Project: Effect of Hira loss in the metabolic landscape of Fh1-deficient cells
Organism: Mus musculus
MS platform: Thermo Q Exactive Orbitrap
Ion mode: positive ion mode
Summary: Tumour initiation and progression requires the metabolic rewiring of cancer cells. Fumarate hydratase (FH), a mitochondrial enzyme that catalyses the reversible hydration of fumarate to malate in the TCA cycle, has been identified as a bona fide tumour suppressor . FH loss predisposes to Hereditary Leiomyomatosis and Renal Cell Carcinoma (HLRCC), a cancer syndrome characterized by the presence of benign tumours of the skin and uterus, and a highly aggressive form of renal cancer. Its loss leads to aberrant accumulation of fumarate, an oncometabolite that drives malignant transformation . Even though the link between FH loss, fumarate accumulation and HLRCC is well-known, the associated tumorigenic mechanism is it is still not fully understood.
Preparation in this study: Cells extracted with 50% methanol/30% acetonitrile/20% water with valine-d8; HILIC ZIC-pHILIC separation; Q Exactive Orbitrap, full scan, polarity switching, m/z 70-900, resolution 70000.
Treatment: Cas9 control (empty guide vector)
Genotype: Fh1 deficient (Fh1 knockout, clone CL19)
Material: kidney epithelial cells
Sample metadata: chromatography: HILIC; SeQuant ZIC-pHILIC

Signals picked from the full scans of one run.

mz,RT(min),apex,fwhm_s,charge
271.143,10.23,2.9e5,14,-
357.252,10.23,2.8e5,13,-
107.047,10.23,2.7e5,8,-
406.189,10.23,2.4e5,21,-
244.165,10.25,1.3e6,10,-
136.589,10.25,5.2e5,10,-
72.081,10.25,4.2e5,17,-
483.258,10.25,3.8e5,9,-
89.107,10.25,3.4e5,9,-
309.137,10.25,2.6e5,14,-
272.171,10.27,1.9e6,9,1
98.983,10.27,5.6e5,12,-
168.069,10.27,5.5e5,40,-
171.149,10.27,4.9e5,37,-
399.143,10.27,4.1e5,15,-
401.195,10.27,3.1e5,7,-
204.134,10.27,2.4e5,5,-
389.177,10.29,5.3e5,7,-
587.247,10.29,4.0e5,7,-
572.270,10.29,3.6e5,7,-
469.703,10.29,3.4e5,5,-
88.076,10.31,2.1e6,13,-
361.182,10.31,1.8e6,9,1
541.160,10.31,1.4e6,36,-
84.044,10.31,1.1e6,3,-
157.170,10.31,8.3e5,67,-
578.273,10.31,4.7e5,14,-
438.201,10.31,4.6e5,7,-
128.082,10.31,3.2e5,20,-
132.065,10.31,3.0e5,12,-
249.123,10.31,2.4e5,7,-
432.279,10.31,2.2e5,6,-
637.134,10.32,6.4e5,10,-
136.087,10.32,4.0e5,28,-
344.034,10.34,5.4e5,34,-
127.086,10.34,3.5e5,9,-
172.097,10.34,3.2e5,13,-
227.113,10.36,2.0e6,10,1
288.143,10.36,4.6e5,5,-
391.283,10.36,4.0e5,23,-
